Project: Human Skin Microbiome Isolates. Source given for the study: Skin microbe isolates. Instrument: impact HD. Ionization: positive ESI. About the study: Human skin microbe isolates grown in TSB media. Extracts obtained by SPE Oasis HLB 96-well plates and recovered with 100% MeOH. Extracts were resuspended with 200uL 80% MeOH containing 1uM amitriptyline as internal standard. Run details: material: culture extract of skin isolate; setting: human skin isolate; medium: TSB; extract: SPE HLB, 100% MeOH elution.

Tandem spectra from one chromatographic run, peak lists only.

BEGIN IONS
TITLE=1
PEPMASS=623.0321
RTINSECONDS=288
289.9317 7
331.9444 14
351.9520 9
393.9642 23
413.9709 16
415.9658 14
455.9825 20
457.9789 6
475.9902 23
477.9857 39
540.0042 100
541.0059 11
558.0146 34
623.0320 88
END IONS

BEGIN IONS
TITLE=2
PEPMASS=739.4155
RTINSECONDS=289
70.0359 20
86.0690 21
102.0294 42
115.0625 78
136.0536 80
198.1062 21
226.1037 100
231.0828 17
249.1463 16
268.2506 35
370.2872 25
398.2829 48
540.7696 19
739.4143 31
END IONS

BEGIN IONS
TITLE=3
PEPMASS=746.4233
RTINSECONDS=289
102.0295 29
115.0624 52
136.0537 36
198.1065 23
226.1035 100
231.0833 16
254.2349 25
356.2718 23
384.2671 46
389.1742 19
554.7850 30
555.2867 22
737.9189 14
746.4233 32
END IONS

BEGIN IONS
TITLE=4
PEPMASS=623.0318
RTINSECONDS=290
289.9315 7
331.9442 12
351.9509 9
393.9637 22
413.9713 15
415.9662 13
455.9828 17
457.9795 6
475.9894 22
477.9856 37
540.0037 100
541.0071 11
558.0153 32
623.0314 89
END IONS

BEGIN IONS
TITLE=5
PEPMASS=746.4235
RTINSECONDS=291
70.0363 17
102.0293 37
115.0623 54
136.0535 41
198.1064 26
226.1034 100
231.0824 18
254.2346 20
356.2711 19
384.2669 36
389.1743 17
554.7852 20
555.2858 15
746.4229 23
END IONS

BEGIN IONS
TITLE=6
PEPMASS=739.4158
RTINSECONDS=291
102.0296 30
115.0623 70
136.0541 75
198.1073 24
226.1034 100
227.1060 15
231.0833 20
268.2497 24
370.2866 31
389.1743 20
398.2817 51
540.7672 20
541.2705 19
739.4146 29
END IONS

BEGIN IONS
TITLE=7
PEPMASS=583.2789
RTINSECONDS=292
182.0993 4
272.1237 3
371.2260 5
441.3065 8
442.3120 5
483.2820 10
485.2986 100
486.3007 42
487.3063 7
END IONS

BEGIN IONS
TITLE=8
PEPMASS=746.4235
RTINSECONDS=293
70.0358 15
86.0689 14
102.0296 30
115.0624 60
136.0538 42
198.1070 28
226.1037 100
254.2345 17
356.2703 14
384.2650 21
389.1760 17
398.2827 16
554.7829 18
746.4199 18
END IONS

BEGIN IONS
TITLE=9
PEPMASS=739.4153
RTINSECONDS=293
70.0358 23
84.0175 16
102.0292 34
115.0620 77
136.0535 68
141.0808 15
198.1075 16
226.1034 100
231.0829 21
268.2495 19
370.2860 32
389.1758 19
398.2841 46
644.0089 23
END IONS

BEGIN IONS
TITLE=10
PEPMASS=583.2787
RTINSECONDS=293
155.0631 6
169.0805 5
182.0995 17
253.1523 5
441.3114 10
442.3098 6
467.2896 6
473.2692 5
483.2820 32
484.2863 7
485.2975 100
486.3033 50
487.3105 7
558.0135 6
END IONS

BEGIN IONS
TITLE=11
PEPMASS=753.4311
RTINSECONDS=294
70.0357 16
102.0293 31
115.0624 67
136.0535 35
198.1066 25
226.1028 100
231.0826 20
268.2506 29
370.2863 21
389.1768 18
398.2831 40
554.7846 26
555.2844 22
753.4282 21
END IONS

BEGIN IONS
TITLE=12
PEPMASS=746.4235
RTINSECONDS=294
86.0688 15
102.0296 39
115.0627 66
136.0532 45
198.1057 29
226.1038 100
227.1064 16
231.0818 18
356.2695 15
384.2679 29
389.1775 20
398.2823 15
743.8885 21
746.4216 15
END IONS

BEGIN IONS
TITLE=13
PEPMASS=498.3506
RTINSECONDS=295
70.0353 23
84.0168 15
102.0290 26
115.0622 100
116.0667 9
136.0541 16
184.0534 7
226.1029 14
254.2356 24
311.1789 15
329.1899 11
330.1897 7
347.1998 20
467.1784 6
END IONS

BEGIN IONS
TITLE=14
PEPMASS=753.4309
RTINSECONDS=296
70.0359 15
102.0291 29
115.0620 55
136.0537 34
198.1070 20
226.1035 100
231.0822 20
268.2507 21
370.2880 22
389.1729 18
398.2833 37
554.7856 21
555.2855 17
753.4280 15
END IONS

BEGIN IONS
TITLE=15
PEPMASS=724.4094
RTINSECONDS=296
70.0358 22
86.0695 18
102.0297 46
115.0622 89
136.0537 80
198.1071 23
226.1036 100
231.0827 22
249.1451 21
368.2721 54
389.1761 19
540.7679 20
541.2708 23
724.4080 21
END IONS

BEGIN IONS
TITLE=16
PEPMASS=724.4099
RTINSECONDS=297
70.0360 25
84.0171 15
86.0693 21
102.0294 46
115.0623 100
136.0533 78
198.1072 14
226.1030 96
231.0831 20
249.1455 15
368.2707 44
540.7698 15
541.2699 15
724.4108 18
END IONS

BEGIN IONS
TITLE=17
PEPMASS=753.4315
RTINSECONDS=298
70.0356 16
102.0294 33
115.0625 39
136.0528 39
198.1076 18
226.1027 100
227.1068 18
231.0826 20
268.2513 20
370.2870 21
389.1769 18
398.2826 38
554.7870 24
753.4313 19
END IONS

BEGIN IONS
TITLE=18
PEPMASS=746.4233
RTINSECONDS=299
70.0358 18
84.0169 20
102.0295 46
115.0624 77
136.0536 74
198.1075 23
226.1031 100
231.0829 20
249.1445 18
282.2675 34
384.3027 24
412.2998 57
540.7690 29
746.4244 33
END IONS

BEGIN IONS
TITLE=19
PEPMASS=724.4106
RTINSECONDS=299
86.0681 21
102.0287 31
115.0625 100
136.0535 93
198.1056 22
226.1035 88
231.0844 22
247.0938 14
302.1248 14
368.2726 48
540.7699 14
541.2709 15
620.3048 14
724.4047 20
END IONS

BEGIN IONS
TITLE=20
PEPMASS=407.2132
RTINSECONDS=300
110.0469 62
116.0459 5
119.0624 4
146.9510 5
148.9904 6
156.0560 52
164.9645 5
257.1035 17
258.1098 6
294.1668 6
312.1849 6
327.1601 4
405.2504 5
407.2126 100
END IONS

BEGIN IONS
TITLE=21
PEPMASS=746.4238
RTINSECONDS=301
70.0362 17
102.0294 41
115.0626 74
136.0535 66
198.1073 20
226.1039 100
231.0824 15
249.1464 15
282.2664 24
384.3050 22
389.1739 20
412.2993 43
541.2672 15
746.4203 25
END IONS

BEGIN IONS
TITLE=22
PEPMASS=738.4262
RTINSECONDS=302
70.0365 16
102.0295 36
115.0627 58
136.0537 36
198.1068 22
226.1029 100
231.0813 14
368.2705 26
389.1728 15
554.7856 15
555.2867 12
620.3070 14
644.0068 25
738.4179 12
END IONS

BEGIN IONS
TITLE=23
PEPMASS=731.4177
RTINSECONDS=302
70.0353 22
84.0159 15
86.0689 21
102.0294 34
115.0627 65
136.0538 81
198.1060 22
226.1036 100
231.0813 15
249.1450 17
297.1446 14
382.2878 43
389.1765 15
731.4155 21
END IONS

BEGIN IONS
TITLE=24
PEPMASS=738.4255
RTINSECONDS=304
70.0359 16
84.0166 17
86.0690 14
102.0295 36
115.0625 78
136.0537 36
226.1040 100
227.1054 16
231.0823 22
368.2701 32
389.1736 22
554.7856 20
620.3071 11
644.0102 43
END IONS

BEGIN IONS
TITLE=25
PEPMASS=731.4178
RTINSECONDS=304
70.0368 18
86.0702 20
102.0287 40
115.0627 96
136.0533 74
198.1062 19
226.1035 100
231.0814 17
382.2881 36
540.7642 20
541.2698 16
622.0294 16
644.0096 33
731.4194 14
END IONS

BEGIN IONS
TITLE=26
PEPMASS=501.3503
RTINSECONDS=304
84.0171 37
86.0683 10
102.0292 100
103.0331 8
130.0267 7
132.0800 11
197.1099 13
223.1909 9
240.2182 51
241.2226 9
243.1205 13
324.2448 7
342.2518 11
370.2504 10
END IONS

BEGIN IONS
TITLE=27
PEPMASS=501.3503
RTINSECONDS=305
84.0167 41
86.0686 7
102.0296 100
132.0789 11
197.1118 12
223.1913 9
240.2171 30
241.2197 7
243.1203 6
283.2517 15
324.2450 6
327.2786 6
342.2548 14
370.2487 8
END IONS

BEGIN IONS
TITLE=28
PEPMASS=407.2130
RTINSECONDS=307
86.0695 2
110.0485 5
137.0741 2
143.0628 2
164.9633 5
213.0726 6
217.1060 5
243.0838 2
363.1837 20
364.1858 3
391.2134 2
407.2131 100
END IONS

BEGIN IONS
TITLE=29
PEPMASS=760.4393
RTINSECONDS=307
102.0299 31
115.0622 65
136.0539 48
198.1066 23
226.1039 100
227.1083 18
282.2653 27
384.3062 25
389.1755 22
412.3010 33
554.7851 27
555.2874 21
620.3087 16
760.4397 19
END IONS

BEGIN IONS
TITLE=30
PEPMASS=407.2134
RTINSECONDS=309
110.0457 4
164.9640 3
197.1120 2
211.1246 2
213.0758 3
217.1082 5
218.1031 3
363.1858 13
364.1868 6
405.2585 2
407.2127 100
END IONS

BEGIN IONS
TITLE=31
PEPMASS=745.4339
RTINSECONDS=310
70.0354 20
102.0293 23
115.0621 63
136.0531 59
198.1068 23
226.1028 100
227.1061 14
231.0810 25
382.2872 30
383.2936 15
389.1763 17
407.2120 23
554.7882 18
745.4350 18
END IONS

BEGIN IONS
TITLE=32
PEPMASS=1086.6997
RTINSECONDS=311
227.1603 22
300.2089 13
326.2367 12
328.2037 43
441.2883 100
442.2922 28
554.3773 64
555.3795 29
556.3842 14
653.4498 40
719.4050 17
741.4777 15
759.4913 47
760.4899 20
END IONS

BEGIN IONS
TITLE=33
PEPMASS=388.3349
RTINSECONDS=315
70.0359 7
114.0674 5
132.0798 56
133.0833 10
148.9920 5
150.0921 10
165.0349 4
283.2507 100
284.2549 21
388.3356 13
END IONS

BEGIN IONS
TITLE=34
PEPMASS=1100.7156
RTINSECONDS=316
227.1594 17
328.1777 16
342.2180 57
441.2653 55
442.2690 18
455.3070 100
456.3116 28
533.3155 12
568.3934 85
569.3961 30
667.4656 49
668.4672 19
759.4875 73
760.4913 26
END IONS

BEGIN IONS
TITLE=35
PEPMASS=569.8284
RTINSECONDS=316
86.0692 5
362.1949 13
374.7209 20
375.2227 10
399.2123 34
399.7144 15
400.2184 4
410.7153 18
411.2174 10
475.7353 6
484.7420 7
560.8189 8
561.3223 7
569.8278 100
END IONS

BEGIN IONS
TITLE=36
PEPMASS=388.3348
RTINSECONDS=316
88.0483 7
130.9796 4
132.0784 64
133.0835 6
150.0922 5
225.0277 14
226.0260 5
283.2511 100
284.2543 24
285.2561 6
299.0558 4
326.1964 3
344.2042 5
388.3353 19
END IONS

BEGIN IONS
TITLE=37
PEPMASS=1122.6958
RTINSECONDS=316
343.2191 1
441.2642 1
455.3023 1
568.3900 1
569.8250 1
667.4650 1
759.4784 1
760.4943 1
781.4656 4
782.4745 1
804.4749 4
805.4830 2
968.4919 1
1122.6978 100
END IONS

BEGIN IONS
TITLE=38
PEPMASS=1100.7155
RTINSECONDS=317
227.1609 21
328.1780 17
342.2187 64
343.2212 12
441.2657 57
442.2694 15
455.3065 100
456.3098 27
568.3937 72
569.3975 25
667.4635 37
668.4672 16
759.4888 58
760.4911 24
END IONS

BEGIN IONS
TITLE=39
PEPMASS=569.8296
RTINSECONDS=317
86.0685 6
362.1945 8
365.7164 5
374.7218 23
375.2266 9
399.2148 30
399.7141 15
410.7170 17
411.2187 9
455.2238 4
532.8105 6
560.8195 10
561.3225 7
569.8289 100
END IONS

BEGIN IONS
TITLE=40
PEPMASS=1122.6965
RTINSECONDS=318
441.2628 1
456.3102 1
568.3932 1
569.8316 1
636.4220 1
706.4752 1
707.4790 1
781.4668 4
782.4703 2
804.4769 5
805.4755 1
806.5075 1
952.5387 1
1122.6969 100
END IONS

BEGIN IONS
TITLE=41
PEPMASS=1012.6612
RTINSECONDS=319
86.0692 8
227.1604 25
328.2020 62
329.2056 10
441.2879 100
442.2915 23
459.2772 11
554.3769 78
555.3804 23
572.3632 9
653.4485 33
654.4529 12
685.4510 56
686.4537 20
END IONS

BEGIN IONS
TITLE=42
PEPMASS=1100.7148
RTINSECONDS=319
227.1615 21
328.1776 16
342.2182 71
416.2314 13
441.2665 57
442.2675 16
455.3065 100
456.3114 27
568.3947 83
569.3966 27
667.4619 47
668.4664 16
759.4880 67
760.4893 26
END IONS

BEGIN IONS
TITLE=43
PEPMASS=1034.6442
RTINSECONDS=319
227.1568 1
328.2010 2
441.2842 2
554.3792 1
685.4517 2
686.4530 1
707.4340 6
708.4384 1
790.4583 4
791.4645 1
878.4811 1
921.5568 2
922.5603 1
1034.6421 100
END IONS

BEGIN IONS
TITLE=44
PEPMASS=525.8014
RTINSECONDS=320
86.0690 27
354.7019 18
358.7086 35
362.1922 47
362.6941 30
367.7148 100
368.2155 39
403.7087 61
404.2102 28
412.7133 26
460.7550 20
469.2566 100
469.7598 53
525.8002 85
END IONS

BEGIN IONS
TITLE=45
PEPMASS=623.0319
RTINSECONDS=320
289.9317 8
331.9447 15
351.9515 10
393.9643 25
413.9714 16
415.9665 15
455.9834 23
457.9797 7
475.9893 25
477.9854 38
540.0038 100
541.0060 10
558.0145 35
623.0316 89
END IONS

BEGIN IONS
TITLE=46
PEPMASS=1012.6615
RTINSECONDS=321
227.1602 21
245.1724 8
326.2327 9
328.2019 58
329.2054 10
441.2875 100
442.2915 22
459.2756 11
554.3764 68
555.3804 17
653.4482 30
654.4500 11
685.4509 52
686.4542 20
END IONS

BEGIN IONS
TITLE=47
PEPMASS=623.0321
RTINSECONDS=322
289.9318 8
331.9443 13
351.9518 10
393.9642 26
413.9710 16
415.9663 16
455.9819 23
457.9811 7
475.9897 24
477.9857 41
540.0040 100
541.0058 10
558.0148 36
623.0319 80
END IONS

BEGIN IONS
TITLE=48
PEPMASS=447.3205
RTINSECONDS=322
105.0457 52
107.0611 36
131.0634 43
133.0787 48
145.0799 100
147.0957 36
159.0971 37
171.0975 48
173.1133 29
185.1148 43
187.1302 33
197.1151 39
199.1300 37
447.3171 56
END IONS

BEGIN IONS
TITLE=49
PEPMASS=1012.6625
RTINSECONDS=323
86.0698 11
227.1600 19
229.1034 14
328.2021 56
329.2047 15
441.2885 100
442.2902 33
459.2712 12
554.3758 72
555.3841 22
572.3674 12
653.4460 26
685.4515 52
686.4528 26
END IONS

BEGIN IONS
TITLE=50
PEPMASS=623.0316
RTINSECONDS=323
289.9323 8
331.9441 15
351.9514 11
373.9575 6
393.9642 25
413.9709 14
415.9673 14
455.9836 22
475.9897 26
477.9850 38
540.0037 100
541.0056 10
558.0145 33
623.0310 83
END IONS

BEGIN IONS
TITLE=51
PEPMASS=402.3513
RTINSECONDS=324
119.0253 4
123.0199 8
136.0535 32
147.0218 5
165.0352 19
182.0619 11
283.2506 100
284.2552 17
402.3526 7
END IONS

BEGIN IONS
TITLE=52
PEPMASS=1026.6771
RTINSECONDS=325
227.1602 23
328.1768 15
342.2187 60
441.2655 51
442.2688 11
455.3071 100
456.3095 24
568.3942 78
569.3970 25
572.3636 12
667.4634 42
668.4667 17
685.4505 70
686.4539 26
END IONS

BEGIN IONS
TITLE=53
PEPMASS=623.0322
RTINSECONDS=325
289.9320 8
331.9443 12
351.9514 8
393.9641 23
413.9707 15
415.9659 14
455.9827 21
457.9783 6
475.9901 25
477.9851 38
540.0037 100
541.0052 10
558.0148 33
623.0306 84
END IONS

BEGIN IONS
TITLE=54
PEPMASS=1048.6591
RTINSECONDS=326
342.2185 2
441.2670 1
455.3058 2
456.3058 1
568.3929 2
667.4600 1
685.4499 2
686.4551 1
707.4318 4
708.4364 1
804.4774 4
805.4782 2
935.5734 2
1048.6587 100
END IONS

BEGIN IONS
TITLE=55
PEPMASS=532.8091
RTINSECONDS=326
86.0685 24
362.1934 52
362.6963 22
365.7180 20
374.7227 86
375.2252 44
410.7151 73
411.2172 48
419.7233 27
467.2596 26
476.2661 100
476.7677 72
477.2670 25
532.8085 97
END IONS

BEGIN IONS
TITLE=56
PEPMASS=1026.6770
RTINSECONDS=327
227.1606 24
328.1773 15
342.2185 69
343.2228 14
441.2656 46
455.3070 100
456.3104 25
459.2771 11
568.3943 71
569.3976 23
667.4639 36
668.4680 15
685.4510 64
686.4536 24
END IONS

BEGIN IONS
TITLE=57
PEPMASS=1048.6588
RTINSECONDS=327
342.2204 1
441.2660 1
455.3088 2
568.3935 2
667.4647 1
685.4514 2
686.4573 1
707.4330 5
708.4352 2
804.4756 4
805.4828 1
935.5723 2
936.5719 1
1048.6584 100
END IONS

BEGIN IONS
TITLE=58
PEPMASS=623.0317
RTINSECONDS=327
289.9326 7
331.9443 15
351.9525 10
393.9638 25
413.9703 17
415.9674 14
455.9837 22
457.9774 6
475.9895 24
477.9850 40
540.0037 100
541.0065 10
558.0150 32
623.0317 91
END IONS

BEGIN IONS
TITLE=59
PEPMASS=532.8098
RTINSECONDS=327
86.0694 23
362.1938 47
362.6952 24
365.7159 23
374.7228 74
375.2253 28
410.7155 62
411.2156 30
419.7232 21
467.2623 30
476.2673 100
476.7680 64
477.2718 27
532.8078 74
END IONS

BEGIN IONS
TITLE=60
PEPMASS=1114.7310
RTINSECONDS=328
227.1600 20
328.1776 16
356.2351 60
441.2659 56
442.2694 13
469.3231 100
470.3270 28
533.3154 15
582.4100 84
583.4138 28
681.4800 49
682.4840 21
759.4893 70
760.4916 29
END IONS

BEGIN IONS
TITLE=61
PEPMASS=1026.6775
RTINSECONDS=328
227.1602 25
328.1771 16
342.2187 70
343.2224 14
441.2654 43
455.3065 100
456.3107 23
568.3943 66
569.3966 22
572.3636 11
667.4634 33
668.4678 13
685.4514 62
686.4540 22
END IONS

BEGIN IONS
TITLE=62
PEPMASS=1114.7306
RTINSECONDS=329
227.1601 20
328.1765 13
356.2353 61
441.2660 60
442.2686 14
469.3233 100
470.3270 27
533.3159 15
582.4105 82
583.4133 29
681.4805 47
682.4854 20
759.4894 68
760.4930 30
END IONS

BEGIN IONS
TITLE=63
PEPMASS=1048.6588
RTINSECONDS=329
342.2152 1
455.3093 1
568.3959 1
569.3955 1
685.4490 1
707.4351 4
708.4362 2
709.4363 1
804.4785 4
805.4831 1
935.5658 2
936.5681 1
1046.6509 1
1048.6588 100
END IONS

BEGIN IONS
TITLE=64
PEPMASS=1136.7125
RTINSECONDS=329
441.2646 1
469.3198 1
576.8394 1
577.3362 1
582.4109 1
583.4154 1
681.4827 1
759.4863 1
760.4890 1
781.4728 4
782.4801 2
818.4923 4
819.4963 2
1136.7118 100
END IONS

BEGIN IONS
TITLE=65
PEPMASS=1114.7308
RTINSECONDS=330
227.1602 20
328.1777 16
356.2353 68
441.2661 58
442.2683 15
469.3231 100
470.3266 26
533.3141 14
582.4100 75
583.4135 27
681.4800 44
682.4839 20
759.4886 65
760.4913 26
END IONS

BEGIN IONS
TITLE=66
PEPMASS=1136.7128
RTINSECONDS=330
356.2367 1
441.2625 1
469.3246 1
576.8366 1
582.4070 1
681.4763 1
759.4828 1
760.4901 1
781.4706 3
782.4704 1
818.4933 5
819.4950 2
1136.7114 100
END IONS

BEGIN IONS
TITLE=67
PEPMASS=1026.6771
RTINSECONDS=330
199.1650 11
227.1596 24
328.1770 17
342.2180 73
441.2651 51
455.3069 100
456.3083 26
459.2769 13
568.3927 75
569.3964 23
667.4633 36
668.4648 12
685.4491 66
686.4525 25
END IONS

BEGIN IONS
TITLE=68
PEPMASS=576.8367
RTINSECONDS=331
86.0687 7
206.1231 5
230.0543 8
362.1954 9
381.7294 19
382.2339 8
399.2136 31
399.7159 15
417.7245 23
418.2229 7
475.7374 6
567.8281 7
568.3255 5
576.8361 100
END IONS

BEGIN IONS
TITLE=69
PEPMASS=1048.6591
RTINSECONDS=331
227.1630 1
685.4453 2
686.4507 1
693.4348 1
707.4339 7
708.4324 2
804.4830 4
805.4810 3
935.5623 2
936.5818 1
1046.6359 2
1048.6582 100
END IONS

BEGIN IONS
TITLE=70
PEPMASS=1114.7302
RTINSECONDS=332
227.1601 24
328.1768 18
356.2355 65
441.2651 62
442.2688 12
469.3232 100
470.3253 31
533.3132 16
582.4110 78
583.4137 28
681.4804 43
682.4843 20
759.4879 67
760.4914 28
END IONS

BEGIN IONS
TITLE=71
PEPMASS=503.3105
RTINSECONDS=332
86.0312 1
120.0546 1
165.0351 2
311.2874 2
342.1003 1
389.2376 19
390.2407 5
441.3072 2
459.3197 8
460.3264 2
485.2950 4
486.3062 1
501.3262 1
503.3092 100
END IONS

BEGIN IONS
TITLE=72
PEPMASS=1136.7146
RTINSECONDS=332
311.2810 3
342.2326 2
441.2662 2
442.2685 1
455.3107 3
781.4648 6
782.4914 2
798.5262 1
818.4862 3
819.5011 2
1134.4845 1
1136.7141 100
END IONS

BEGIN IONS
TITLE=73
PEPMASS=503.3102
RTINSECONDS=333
129.0805 1
165.0322 1
311.2822 2
389.2382 15
390.2404 6
391.2408 1
441.3078 2
442.3136 1
459.3173 11
460.3222 4
461.3308 1
485.2962 3
486.3004 3
503.3099 100
END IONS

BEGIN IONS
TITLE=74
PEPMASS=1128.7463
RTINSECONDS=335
227.1604 22
328.1766 16
370.2510 67
371.2543 13
441.2657 62
483.3392 100
484.3427 29
533.3153 14
596.4260 83
597.4297 28
695.4971 51
696.4991 20
759.4883 75
760.4932 33
END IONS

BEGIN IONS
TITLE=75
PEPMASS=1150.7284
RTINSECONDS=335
370.2508 1
441.2656 1
483.3409 1
583.8446 1
584.3487 1
596.4235 1
695.4972 1
759.4864 1
760.4934 1
781.4706 4
782.4734 2
832.5075 4
833.5101 2
1150.7283 100
END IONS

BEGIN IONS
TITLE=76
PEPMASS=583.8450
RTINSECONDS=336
86.0688 7
342.6697 5
362.1953 6
388.7397 24
389.2408 11
399.2139 41
399.7169 15
424.7324 18
425.2336 9
546.8262 6
574.8401 8
575.3427 7
578.2878 5
583.8464 100
END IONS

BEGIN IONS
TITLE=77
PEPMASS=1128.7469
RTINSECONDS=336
227.1601 21
328.1772 16
370.2515 70
371.2551 14
441.2660 62
442.2686 15
483.3397 100
484.3428 27
596.4266 79
597.4296 27
695.4969 45
696.4998 19
759.4887 69
760.4926 29
END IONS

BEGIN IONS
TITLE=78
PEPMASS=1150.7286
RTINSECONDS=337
370.2516 1
441.2689 1
483.3375 1
583.8462 1
596.4288 1
597.4280 1
695.4974 1
759.4866 1
760.4943 1
781.4720 3
782.4746 1
832.5090 4
833.5129 1
1150.7283 100
END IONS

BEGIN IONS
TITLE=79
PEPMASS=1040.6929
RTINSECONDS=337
227.1604 26
328.1774 15
356.2353 66
357.2385 14
441.2656 51
459.2766 12
469.3234 100
470.3269 27
582.4102 76
583.4135 27
681.4813 40
682.4834 18
685.4508 76
686.4545 30
END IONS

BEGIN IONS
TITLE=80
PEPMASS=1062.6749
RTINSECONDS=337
356.2352 1
441.2661 1
469.3244 1
582.4102 1
594.3486 1
681.4815 1
685.4548 1
707.4341 4
708.4357 1
818.4952 3
819.4960 1
949.5866 2
950.5920 1
1062.6746 100
END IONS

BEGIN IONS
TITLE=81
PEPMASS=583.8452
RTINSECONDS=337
362.1962 8
388.7398 21
389.2411 11
399.2132 41
399.7160 18
400.2178 7
424.7327 21
425.2357 11
455.2228 5
475.7362 9
546.8257 5
574.8419 9
575.3347 8
583.8450 100
END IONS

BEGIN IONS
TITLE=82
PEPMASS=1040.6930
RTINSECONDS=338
227.1606 24
328.1775 16
356.2352 72
357.2387 14
441.2658 52
459.2773 12
469.3235 100
470.3266 25
582.4106 74
583.4137 25
681.4811 39
682.4841 16
685.4510 75
686.4547 28
END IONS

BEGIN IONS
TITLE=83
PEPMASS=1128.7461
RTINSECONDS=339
227.1603 22
328.1776 15
370.2515 66
371.2543 14
441.2654 65
483.3392 100
484.3424 28
533.3149 16
596.4256 87
597.4285 27
695.4969 44
696.4982 19
759.4897 78
760.4910 33
END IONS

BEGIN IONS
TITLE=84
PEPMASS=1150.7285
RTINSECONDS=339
441.2668 1
463.2529 1
483.3391 1
596.4327 1
597.4212 1
759.4827 1
781.4698 4
782.4769 2
783.4780 1
832.5065 4
833.5081 2
834.5150 1
1150.7279 100
END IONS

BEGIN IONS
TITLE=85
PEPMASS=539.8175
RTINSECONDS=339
86.0697 16
362.1918 32
362.6959 16
372.7250 17
381.7313 59
382.2335 27
417.7247 53
418.2225 29
426.7281 22
474.2697 28
483.2730 90
483.7740 77
497.2741 31
539.8163 100
END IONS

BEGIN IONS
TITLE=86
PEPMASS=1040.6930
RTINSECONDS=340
227.1603 27
328.1776 17
356.2351 73
357.2387 15
441.2654 49
442.2684 12
469.3235 100
470.3266 27
582.4106 71
583.4133 25
681.4807 36
682.4832 15
685.4506 71
686.4534 27
END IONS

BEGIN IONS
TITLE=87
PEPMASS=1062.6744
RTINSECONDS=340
356.2357 1
441.2636 1
469.3213 1
582.4091 1
681.4766 1
685.4509 1
707.4329 4
708.4362 2
818.4911 4
819.4921 1
949.5881 2
950.5945 1
1060.6581 1
1062.6748 100
END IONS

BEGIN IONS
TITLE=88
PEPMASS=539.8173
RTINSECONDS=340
86.0692 22
362.1922 39
381.7293 41
382.2341 21
417.7239 45
418.2223 18
426.7278 12
474.2718 13
483.2726 67
483.7754 43
484.2744 16
497.2745 100
498.2788 23
539.8167 87
END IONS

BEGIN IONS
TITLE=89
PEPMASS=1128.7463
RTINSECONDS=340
227.1600 19
328.1776 16
370.2513 61
371.2542 13
441.2658 61
442.2691 15
483.3390 100
484.3438 30
596.4263 78
597.4299 27
695.4978 38
696.4995 21
759.4891 73
760.4937 26
END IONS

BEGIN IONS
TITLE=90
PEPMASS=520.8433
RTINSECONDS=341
86.0692 13
102.0295 6
132.0797 8
199.1638 11
201.1077 11
226.2025 9
227.1634 10
328.1765 7
328.2395 10
356.2353 19
438.3513 14
441.2683 7
469.3240 9
519.2587 100
END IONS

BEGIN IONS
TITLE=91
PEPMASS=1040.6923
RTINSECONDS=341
227.1603 29
328.1777 19
356.2351 80
357.2388 15
441.2655 53
442.2704 11
469.3236 100
470.3269 25
582.4097 68
583.4140 24
681.4798 34
682.4835 14
685.4507 63
686.4537 23
END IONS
